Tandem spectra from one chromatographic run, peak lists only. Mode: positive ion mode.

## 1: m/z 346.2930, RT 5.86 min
++++ [>70%]: [310.3141 328.3214 344.3097]
+++ [30-70%]: [135.0010 227.0602 256.2391 280.3098 293.2016 305.0228 309.8342 328.3485 329.3156 344.1992]
++ [10-30%]: [235.2040 302.1623]
+ [<10%]: [163.1480]

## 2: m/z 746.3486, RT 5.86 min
++++ [>70%]: [135.0080 234.1158 318.2729 370.2900 393.1443 417.2274 420.2203 433.2303 595.2769 612.1056 714.2180 716.9221 744.4067]
+++ [30-70%]: [103.9650 194.1192 207.0736 226.9703 228.1981 285.1480 316.1854 349.1864 393.1995 415.2178 421.3378 436.3008 449.0704 496.9876 521.1185 565.3330 582.1825 698.9681 742.0858 742.4598 744.0712 744.4215 744.4783]

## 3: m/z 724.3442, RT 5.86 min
++++ [>70%]: [173.9926 213.1277 252.9306 258.2434 381.2255 397.2346 428.9623 511.4605 537.2268 597.9843 656.0139 705.3801 713.3248 721.8966 722.4688]
+++ [30-70%]: [217.0647 227.1922 247.0159 300.9322 301.2291 302.0309 309.1656 333.1655 365.2032 368.3053 377.2379 419.2211 477.2641 521.1685 535.2914 580.2970 619.4039 624.3713 641.7296 687.4730 721.9340]

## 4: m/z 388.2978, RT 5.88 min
++++ [>70%]: [269.2464]
+++ [30-70%]: [270.2547]
++ [10-30%]: [93.0709 95.0916 109.1014 111.8538 138.1428 149.0307 189.1062 189.1473 209.0457 209.1003 211.2062 268.0174 270.1228 272.1576 277.8931 289.1475 327.2572 331.3015 339.3398 339.8679 345.2784 345.6520 347.0556 352.1754 367.1532 369.3107 370.2712 386.2388]
+ [<10%]: [169.0750 197.8075 258.1285 267.0345 341.1862 344.7794]

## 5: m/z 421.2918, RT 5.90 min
++++ [>70%]: [419.2340 419.2759]
+++ [30-70%]: [100.1200 149.0258 187.0594 215.0670 275.1664 277.8267 289.1542 301.9688 303.9709 321.1731 331.1746 337.1234 337.2279 363.2513 372.7142 410.7172 419.1158]
++ [10-30%]: [123.0473 128.1608 221.2302 291.1914 379.1498]

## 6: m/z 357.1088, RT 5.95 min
++++ [>70%]: [269.2469 338.3372 355.3687]
+++ [30-70%]: [135.1514 154.0448 162.0950 168.9740 179.2153 218.1744 263.2530 270.2601 289.1643 296.2942 297.2946 313.1892 314.1898 316.9396 332.2074 333.1983 339.3323 355.1390 355.2816]
++ [10-30%]: [198.1742 275.2092 292.1599 297.7888]

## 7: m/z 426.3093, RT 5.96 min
++++ [>70%]: [135.0126 135.1167 165.9406 185.1564 307.2660 359.1453 369.1308 369.1805 394.3093 422.4548]
+++ [30-70%]: [238.1799 251.1679 261.2196 307.2966 336.1799 357.1478 366.1852 386.9937 405.1626 406.1766]
++ [10-30%]: [187.2009 225.1005 308.3091]

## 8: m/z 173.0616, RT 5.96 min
++++ [>70%]: [125.1354 130.0101 130.9739 171.1411]
+++ [30-70%]: [99.9647 133.0109 154.9649 156.9754]
++ [10-30%]: [144.0923]

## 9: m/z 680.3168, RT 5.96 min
++++ [>70%]: [357.1511 654.7304]
+++ [30-70%]: [154.9252 203.0643 233.0697 243.1252 331.2397 335.1874 343.1369 344.1108 358.1342 359.1366 366.9509 399.2442 413.2901 451.2619 453.2552 489.1931 495.2504 497.0500 500.0714 525.2791 551.3121 601.2590 636.1516 642.3753 644.3842 661.3716 662.4211 670.4093 677.4214 677.9374 677.9841 678.3416 678.4242 678.4518]

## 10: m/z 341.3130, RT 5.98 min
++++ [>70%]: [108.0791 241.0198 258.0485 296.2848 307.2268 321.2479]
+++ [30-70%]: [93.0535 106.0531 236.9714 254.0015 280.1666 303.1560 333.0312 339.2443]
++ [10-30%]: [237.2104]

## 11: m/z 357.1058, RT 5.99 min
++++ [>70%]: [355.1514]
++ [10-30%]: [142.9407 207.1995 269.2401 270.2500 270.7245 280.2430 281.8977 284.2748 288.9238 300.1489 314.1898 316.1965 331.1851 331.3299 332.1974 338.3452 355.2020]
+ [<10%]: [96.0817 122.0185 156.8855 175.1151 229.0314 255.3192 260.9332 286.6923 287.1204 296.2946 297.2977 307.1428 313.1776 314.2865 331.3046 339.3466 345.7735 355.2836]

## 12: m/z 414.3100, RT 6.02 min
++++ [>70%]: [235.2801 310.3069 355.1536 356.9108 412.2747 412.3959]
+++ [30-70%]: [91.9739 135.0032 137.0711 142.9383 227.1290 295.2672 296.0876 317.1659 323.8886 326.1487 335.2314 357.1571 370.1671 374.1441 390.7132 393.9097 394.2471 397.3017 412.3191]
++ [10-30%]: [371.7384]
+ [<10%]: [196.7758]

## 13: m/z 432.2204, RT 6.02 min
++++ [>70%]: [367.1422]
+++ [30-70%]: [220.1980 222.1512 223.1400 243.1713 261.1742 266.9169 277.1334 288.1922 305.0816 320.1783 349.1384 350.1369 351.1352 352.9444 362.2237 369.1340 370.9600 385.6594 387.1576 389.2081 392.1384 394.2336 405.1514 408.2079 428.1626 429.8319 430.3560]
++ [10-30%]: [269.1779 307.1043 349.3087 363.1370 367.7017 371.1210 410.1722 430.2435]

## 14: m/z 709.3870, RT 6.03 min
++++ [>70%]: [503.1949 707.4243 709.3776]
+++ [30-70%]: [163.1097 221.1499 222.8815 315.1774 329.6512 357.1439 358.1487 371.1593 372.1606 374.2943 387.2477 399.0806 424.7231 431.8393 456.3439 465.8557 490.3065 521.7223 524.3437 535.3414 540.3302 575.2214 621.3511 634.3400 645.0957 648.6081 671.2948 675.3534 692.6892 706.9288 707.2410 707.3767 707.4685]

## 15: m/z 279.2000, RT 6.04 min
++++ [>70%]: [95.0934 123.1178]
+++ [30-70%]: [107.0904 108.0935 108.8894 115.0370 147.1248 163.1174 174.0949 181.1222 185.9341 191.1363 196.1483 209.9498 219.1865 220.2218 233.0725 236.1754 251.0825 259.0241 261.9854 275.3311]
++ [10-30%]: [254.7503]
+ [<10%]: [216.9561]

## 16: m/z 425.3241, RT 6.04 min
++++ [>70%]: [322.3090]
++ [10-30%]: [121.1037 123.1245 131.9777 154.0965 164.1203 176.1145 238.1919 294.2757 304.8385 307.1219 307.2668 308.2668 323.3179 324.3115 325.1685 325.3264 331.2430 333.1653 340.0692 355.1612 357.1443 358.1526 364.8418 375.1689 385.1947 385.2416 389.2790 402.1756 404.9619 423.1950 423.2318 423.2695 423.2922 423.3049 423.3502]

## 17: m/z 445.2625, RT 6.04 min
++++ [>70%]: [119.0974 135.0079 225.0316 237.1734 332.1635 337.1142 337.1435 384.1994 385.1869 410.2571 422.1640 429.1640 443.3367]
+++ [30-70%]: [133.9902 135.9715 195.1685 198.1012 230.0414 233.1879 283.2893 285.8069 301.1460 319.0081 320.2141 326.1453 338.0063 342.1126 383.1120 387.1228 391.1776 400.2345 401.1586 422.1150 440.8513 443.1607 443.1900]

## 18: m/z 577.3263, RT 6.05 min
++++ [>70%]: [155.1134 157.9891 219.8764 482.2982 561.6199 574.3248]
+++ [30-70%]: [135.0056 138.1029 177.0638 238.0814 245.0026 262.9590 276.1274 277.1568 329.2035 343.2140 351.1151 357.0500 357.6745 359.0306 359.2569 375.8012 387.2831 439.2525 456.0976 475.2228 487.0471 509.2664 516.9518 519.1123 536.1293 546.2954 558.2953 574.4393 575.3171 575.3248]

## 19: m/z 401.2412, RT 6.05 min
++++ [>70%]: [296.2928 399.1795 399.7171]
+++ [30-70%]: [99.0456 217.0675 277.2131 283.2625 303.2181 313.2199 320.1286 343.1403 357.1365 358.1639 362.1519 396.1287 398.9178 399.2160 399.3631]
++ [10-30%]: [284.2648 359.1588]

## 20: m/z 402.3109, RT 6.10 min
++++ [>70%]: [283.2624]
+++ [30-70%]: [113.9660 159.0087 258.9441 284.2727 340.2858 359.0458]
++ [10-30%]: [126.9448 146.0695 227.1621 240.9764 297.2909 302.9895 313.7696 349.1714 356.2196 359.1401 361.1340 379.1378 400.3062]
+ [<10%]: [349.3611]

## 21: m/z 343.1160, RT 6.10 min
++++ [>70%]: [283.2573 341.2609 341.3545]
+++ [30-70%]: [92.9441 106.0898 131.0877 163.0766 211.8919 226.1046 273.1693 277.1602 296.3071 302.1692 325.1758 327.2074]
++ [10-30%]: [283.7383 309.2599]

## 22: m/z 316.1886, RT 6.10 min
++++ [>70%]: [242.0247 247.8766 259.1042 274.9879 289.0930 313.3151]
+++ [30-70%]: [149.0597 150.0623 227.2581 234.9629 276.1606 287.1575 299.1775 314.1222 314.1822 314.2139]
++ [10-30%]: [105.0084 287.2250]

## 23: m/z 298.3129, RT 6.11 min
++++ [>70%]: [145.0206 239.1083 239.2299 243.1810 257.2467 264.0834]
+++ [30-70%]: [134.1124 171.0341 221.1088 234.9326 237.1890 254.2554 275.2819 279.2281 281.3003 282.7138 287.9643]
++ [10-30%]: [236.1114]

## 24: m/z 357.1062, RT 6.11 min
++++ [>70%]: [76.9251 139.0494 173.1145 184.1802 229.9994 315.1824 321.3050 322.2795 355.1578]
+++ [30-70%]: [125.1354 132.9030 171.0965 185.1239 219.2162 269.6977 271.1342 273.2452 285.2288 296.2935 298.0293 299.1568 302.2628 315.1691 333.1838 334.2053 339.1931 339.3470 355.2285 355.2891]
++ [10-30%]: [138.8922 184.2342 347.1629 355.3153]

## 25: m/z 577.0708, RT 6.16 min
++++ [>70%]: [149.0233]
+++ [30-70%]: [144.0779 146.0985 385.0894 575.2986]
++ [10-30%]: [109.1034 135.0057 150.0258 152.0532 193.0507 220.1334 226.9524 244.8751 245.1368 251.0796 279.9934 294.2247 316.9502 331.2071 347.0627 373.1330 397.1118 398.2190 442.3488 472.8965 493.9536 518.1701 519.2261 536.1390 536.8257 537.2823 541.3027 557.3323 563.3146 563.3854 574.2013]

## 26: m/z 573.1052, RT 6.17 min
++++ [>70%]: [136.8338 174.1528 259.0756 259.1749 287.1476 316.8581 341.0721 381.2178 398.9738 448.1981 461.3061 472.7364 484.1709 539.3091]
+++ [30-70%]: [193.0478 227.1203 228.1380 244.9436 254.9761 274.9946 311.2264 317.2124 413.9699 435.7316 451.4478 463.1886 469.1521 513.1857 547.9809 553.3276 565.9720 570.2788 571.0727 571.4009]
++ [10-30%]: [149.0268 394.9021]

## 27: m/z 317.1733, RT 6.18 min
++++ [>70%]: [315.2266]
++ [10-30%]: [109.1055 121.0205 178.9090 186.7953 240.0414 264.1544 315.1035 315.2589]
+ [<10%]: [102.9853 116.9745 175.1494 296.1837 315.0717]

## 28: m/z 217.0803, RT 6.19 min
++++ [>70%]: [104.0787 132.9121 201.1236 215.0844]
+++ [30-70%]: [185.1400]

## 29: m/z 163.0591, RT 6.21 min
++++ [>70%]: [105.0346 112.9106 146.0873 161.1069]
+++ [30-70%]: [99.9826 103.0561 106.0367 118.0661 120.0876 123.0473 131.0650 147.0898 151.0414 151.1222]

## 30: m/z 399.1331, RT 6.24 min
++++ [>70%]: [283.2621]
++ [10-30%]: [142.9420 200.2471 211.0674 242.9485 250.2511 293.6927 294.0236 295.2464 309.9957 315.0058 342.1904 359.8989 397.1835]
+ [<10%]: [135.1214 223.1345 256.1247 284.0170 284.2082 286.1808 289.9161 295.7116 297.2707 298.3661 319.2218 319.2823 321.7404 338.3582 397.2742 397.3223]

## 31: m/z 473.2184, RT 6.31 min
++++ [>70%]: [227.1999]
+++ [30-70%]: [127.1064 145.0206 151.0146 220.9432 228.2095 259.0629 266.0923 269.1784 273.1598 293.9451 306.2894 311.9502 319.2822 332.0081 369.1424 380.2162 390.1280 396.0975 429.2099 436.8000 447.1878 455.3039 455.3463 462.2813 464.2387 471.2667 471.3151]

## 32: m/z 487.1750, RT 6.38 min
++++ [>70%]: [425.1979]
+++ [30-70%]: [126.0229 142.9385 168.0802 173.0752 175.0495 211.1483 220.1068 222.9771 227.2013 236.8703 241.9847 245.1555 246.8722 251.2026 275.1927 283.2594 286.2682 297.0441 301.0462 365.1512 366.1471 380.2743 383.1545 406.1672 406.2248 410.3301 412.2915 419.1772 424.1822 429.1273 439.8371 460.1999 461.2677 466.2043 479.7804]

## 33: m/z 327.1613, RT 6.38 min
++++ [>70%]: [285.2796]
+++ [30-70%]: [112.9677 153.0092 185.1889 199.0436 223.1701 273.0906 280.1700 283.2661 286.2786 287.1679 303.1796 303.2994 325.1581 325.2119 325.3226]
++ [10-30%]: [260.1305 284.2885]
+ [<10%]: [151.8790 291.2253]

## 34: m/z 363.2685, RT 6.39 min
++++ [>70%]: [127.9063 195.1303 244.1004 267.2366 287.0869 361.2311]
+++ [30-70%]: [133.0981 203.1068 210.9661 295.1129 306.8956 320.1503 361.1494]
++ [10-30%]: [129.1267 195.2521 262.9367 321.1409 356.1486]

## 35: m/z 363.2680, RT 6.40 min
++++ [>70%]: [301.1350]
+++ [30-70%]: [102.8966 158.9638 179.0796 195.1299 209.1349 232.0805 236.1329 267.2394 294.2488 309.1729 323.2270 328.2119 343.1776 361.1496 361.2214]
++ [10-30%]: [302.1453]
+ [<10%]: [115.9846 305.7081]

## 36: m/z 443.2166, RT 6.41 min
++++ [>70%]: [363.3132]
+++ [30-70%]: [169.2043 177.1091 195.1299 199.1251 222.9770 224.9753 257.1703 297.2501 301.1983 301.2743 319.2929 349.1682 360.9265 364.3124 376.9755 381.1500 382.2561 390.3875 406.3052 440.2004 441.2407 441.2783]
++ [10-30%]: [257.2469 327.7109 331.1168 363.1984 365.1389 365.3138 371.1601 374.1564 419.1799 422.9787 432.8622 434.2834 441.3870]

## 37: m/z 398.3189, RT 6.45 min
++++ [>70%]: [339.1559 373.1872]
+++ [30-70%]: [193.1946 211.1311 232.0866 252.8203 263.2016 270.9871 282.2826 286.7097 292.9431 296.2904 299.1643 309.2736 309.2970 310.2818 311.2900 329.1139 339.1898 376.1840 381.3115]
++ [10-30%]: [141.8724 304.9294 355.9762 356.7575 358.3304 359.1709 388.1028 390.4507]
+ [<10%]: [227.1775]

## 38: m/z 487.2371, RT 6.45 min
++++ [>70%]: [407.3376]
+++ [30-70%]: [239.1483]
++ [10-30%]: [82.0425 93.0767 112.0497 126.9966 133.1235 150.8998 151.0954 213.0670 213.2210 222.1370 222.9727 227.9730 256.9886 302.1904 340.7528 345.1825 350.0613 365.1847 371.1718 383.2062 384.9651 398.9584 401.1699 406.1771 407.1764 408.3345 408.3423 416.0582 424.1919 435.2206 442.1906 445.1537 479.0271 485.2952]

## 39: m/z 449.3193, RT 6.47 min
++++ [>70%]: [383.1617]
+++ [30-70%]: [126.0520 143.9562 173.0789 180.1810 216.8860 221.1562 253.0891 264.0027 323.2484 324.3227 340.1651 343.1924 346.2997 347.3114 365.1578 388.3495 391.3639 404.9665 407.2202 409.1661 431.2779 437.1953 442.1942 446.2919 447.1752]
++ [10-30%]: [297.1060 331.2217 356.9227 425.1875]

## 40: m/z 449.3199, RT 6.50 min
++++ [>70%]: [383.1552]
+++ [30-70%]: [117.0779 129.0566 134.0986 153.0904 176.8813 177.1170 178.0769 197.7794 218.1273 221.9825 226.8804 228.9834 259.9956 283.1723 287.9912 288.1534 291.1879 292.9768 317.2443 340.1613 349.1754 365.1424 367.0233 367.2750 372.6987 384.1608 389.1733 419.1686 419.2379 420.1756 424.1702 426.2178 427.2331 429.7335 447.1118]

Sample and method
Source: Homo sapiens
Mass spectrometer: maXis
Study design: Skin swabs from many body sites of two healthy volunteers were analysed by LC-MS/MS to map the molecular composition of the skin surface in 3D. Beauty products used by the subjects and blanks are also included.
Method: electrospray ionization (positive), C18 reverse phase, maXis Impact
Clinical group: healthy
Extract: ethanol-water (1:1)
Material: skin swab
Data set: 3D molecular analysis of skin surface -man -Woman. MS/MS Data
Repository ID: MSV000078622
